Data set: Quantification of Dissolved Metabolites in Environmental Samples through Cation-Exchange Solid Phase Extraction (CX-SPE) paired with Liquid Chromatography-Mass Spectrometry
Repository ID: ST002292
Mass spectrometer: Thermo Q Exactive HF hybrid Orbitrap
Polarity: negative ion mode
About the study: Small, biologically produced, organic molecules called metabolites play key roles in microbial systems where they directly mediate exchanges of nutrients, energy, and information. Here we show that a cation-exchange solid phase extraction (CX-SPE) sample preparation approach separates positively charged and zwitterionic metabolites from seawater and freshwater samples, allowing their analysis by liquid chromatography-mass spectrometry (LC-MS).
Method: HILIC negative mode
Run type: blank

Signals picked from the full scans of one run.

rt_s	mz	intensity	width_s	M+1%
475	92.032	4.7e4	8	-
475	199.062	3.9e4	16	-
475	259.936	3.8e4	5	-
476	90.009	2.1e5	5	-
476	122.035	1.8e5	7	-
476	146.071	1.4e5	8	-
476	160.051	1.1e5	9	-
476	89.013	9.9e4	7	-
476	200.094	9.4e4	7	-
476	216.089	8.1e4	7	-
476	158.046	6.6e4	6	-
476	228.089	5.9e4	7	-
476	204.088	5.1e4	8	-
476	199.073	4.5e4	17	-
476	160.062	4.5e4	8	-
476	243.100	4.4e4	6	-
476	174.067	4.2e4	6	-
476	142.040	4.1e4	6	-
476	148.062	3.8e4	7	-
476	61.010	3.6e4	13	-
477	214.081	1.8e5	16	-
477	200.986	8.8e4	17	-
477	61.027	7.2e4	8	-
477	212.133	5.6e4	18	-
479	139.965	2.4e5	12	-
479	89.023	1.3e5	21	-
479	211.277	5.8e4	37	-
479	136.942	3.7e4	19	-
480	379.138	3.9e4	24	-
481	61.017	7.1e4	21	-
481	100.052	4.1e4	37	-
481	225.077	3.6e4	10	-
482	114.935	2.3e5	8	-
482	227.184	5.0e4	11	-
482	109.941	3.9e4	25	-
484	90.009	2.0e5	5	-
484	93.008	1.9e5	4	-
484	175.062	1.7e5	10	-
484	144.056	1.6e5	6	-
484	119.060	1.1e5	6	-
484	133.040	9.5e4	10	-
484	119.024	8.9e4	11	-
484	69.008	8.3e4	20	-
484	107.037	5.8e4	8	-
484	146.054	5.4e4	8	-
484	242.104	5.3e4	15	-
484	188.057	4.5e4	19	-
484	98.035	3.7e4	12	-
485	113.023	3.6e4	7	-
485	227.997	3.5e4	7	-
487	78.973	5.0e4	147	-
487	94.962	4.9e4	20	-
487	61.002	1.3e5	10	-
487	366.036	4.1e4	44	-
488	227.057	5.2e4	40	-
488	207.050	4.4e4	37	-
490	247.061	3.6e4	24	-
491	114.935	1.9e5	6	-
491	201.113	1.2e5	34	-
494	137.035	1.2e5	20	-
494	212.131	5.2e4	9	-
495	134.972	4.3e4	22	-
496	167.053	1.6e5	49	-
496	189.983	7.4e4	11	-
496	93.017	4.1e4	11	-
497	199.007	2.8e5	3	-
497	95.024	2.7e5	5	-
497	119.024	2.7e5	3	-
497	79.956	2.6e5	69	-
497	201.078	2.6e5	4	-
497	108.056	2.5e5	4	-
497	108.019	2.3e5	4	-
497	161.046	2.3e5	3	-
497	138.066	2.3e5	5	-
497	149.046	2.2e5	5	-
497	184.062	2.1e5	5	-
497	114.935	2.0e5	6	-
497	133.040	2.0e5	4	-
497	191.093	1.8e5	3	-
497	190.073	1.7e5	4	-
497	135.055	1.6e5	3	-
497	110.071	1.6e5	5	-
497	174.078	1.6e5	5	-
497	174.067	1.5e5	4	-
497	93.008	1.5e5	5	-
497	210.078	1.5e5	5	-
497	158.072	1.4e5	5	-
497	139.965	1.3e5	4	-
497	116.024	1.3e5	4	-
497	228.089	1.3e5	3	-
497	215.093	1.3e5	5	-
497	239.106	1.2e5	5	-
497	204.089	1.2e5	5	-
497	84.019	1.2e5	5	-
497	172.991	1.1e5	6	-
497	99.055	1.1e5	5	-
497	87.008	1.0e5	9	-
497	164.046	1.0e5	5	-
497	191.057	1.0e5	4	-
497	224.094	1.0e5	4	-
497	165.077	1.0e5	5	-
497	156.056	9.7e4	4	-
497	176.082	9.1e4	5	-
497	95.060	8.6e4	8	-
497	140.046	8.4e4	4	-
497	61.036	7.3e4	62	-
497	98.035	7.1e4	9	-
497	112.039	7.1e4	8	-
497	203.057	6.7e4	7	-
497	215.056	6.3e4	10	-
497	243.088	6.0e4	28	-
497	162.030	5.6e4	17	-
497	229.072	5.5e4	91	-
497	312.172	3.7e4	36	-
498	124.051	2.8e5	5	-
498	198.078	2.7e5	3	-
498	134.071	2.6e5	4	-
498	160.062	2.5e5	4	-
498	187.062	2.4e5	4	-
498	185.083	2.2e5	3	-
498	216.089	2.1e5	3	-
498	97.040	1.9e5	5	-
498	160.051	1.8e5	4	-
498	173.046	1.8e5	5	-
498	183.067	1.7e5	5	-
498	161.083	1.6e5	6	-
498	169.052	1.5e5	5	-
498	158.046	1.5e5	7	-
498	94.029	1.5e5	17	-
498	230.105	1.5e5	5	-
498	203.093	1.4e5	3	-
498	162.078	1.3e5	8	-
498	111.019	1.2e5	7	-
498	164.082	1.2e5	5	-
498	125.035	1.2e5	8	-
498	188.093	1.1e5	9	-
498	188.057	1.1e5	6	-
498	104.024	1.0e5	6	-
498	237.090	1.0e5	8	-
498	146.035	1.0e5	5	-
498	149.083	1.0e5	7	-
498	139.050	9.3e4	6	-
498	219.089	8.5e4	8	-
498	88.987	7.9e4	5	-
498	117.018	7.3e4	23	-
498	142.040	7.1e4	6	-
498	138.030	6.4e4	6	-
498	227.184	6.2e4	6	-
498	178.815	6.1e4	14	-
498	212.133	6.1e4	10	-
498	117.045	6.0e4	6	-
498	126.030	5.7e4	7	-
498	176.817	4.2e4	14	-
498	215.010	3.9e4	35	-
498	116.071	3.9e4	26	-
498	115.050	3.7e4	11	-
499	190.001	8.2e4	16	-
500	61.004	4.8e4	15	-
501	165.894	6.8e4	12	-
501	61.027	6.6e4	18	-
501	139.975	5.5e4	43	-
501	94.997	3.9e4	11	-
502	138.019	1.9e5	31	-
502	332.860	1.8e5	9	-
502	330.862	1.7e5	9	-
502	163.896	8.0e4	9	-
502	301.889	7.8e4	10	-
502	303.887	7.4e4	10	-
502	255.882	6.5e4	10	-
502	182.825	5.9e4	7	-
502	169.849	5.0e4	7	-
502	222.765	4.3e4	7	-
503	292.005	7.1e4	11	-
503	167.851	3.9e4	7	-
504	253.884	3.6e4	9	-
505	145.983	3.9e4	41	-
507	212.017	5.4e4	47	-
508	196.025	3.7e4	15	-
508	94.962	5.0e4	52	-
509	90.970	4.2e4	52	-
510	122.035	1.5e5	4	-
510	61.017	8.7e4	9	-
510	107.037	5.0e4	10	-
510	119.946	3.7e4	14	-
511	114.935	2.1e5	16	-
511	194.906	1.7e5	188	-
511	142.040	4.4e4	7	-
511	152.034	4.4e4	27	-
513	69.008	1.1e5	7	-
513	123.067	5.2e4	10	-
514	117.091	4.0e4	81	-
515	146.072	2.7e5	4	-
515	108.056	2.5e5	5	-
515	189.078	2.5e5	5	-
515	162.067	2.4e5	5	-
515	198.078	2.4e5	4	-
515	108.019	2.3e5	5	-
515	144.056	2.2e5	5	-
515	202.073	2.2e5	4	-
515	119.024	2.2e5	6	-
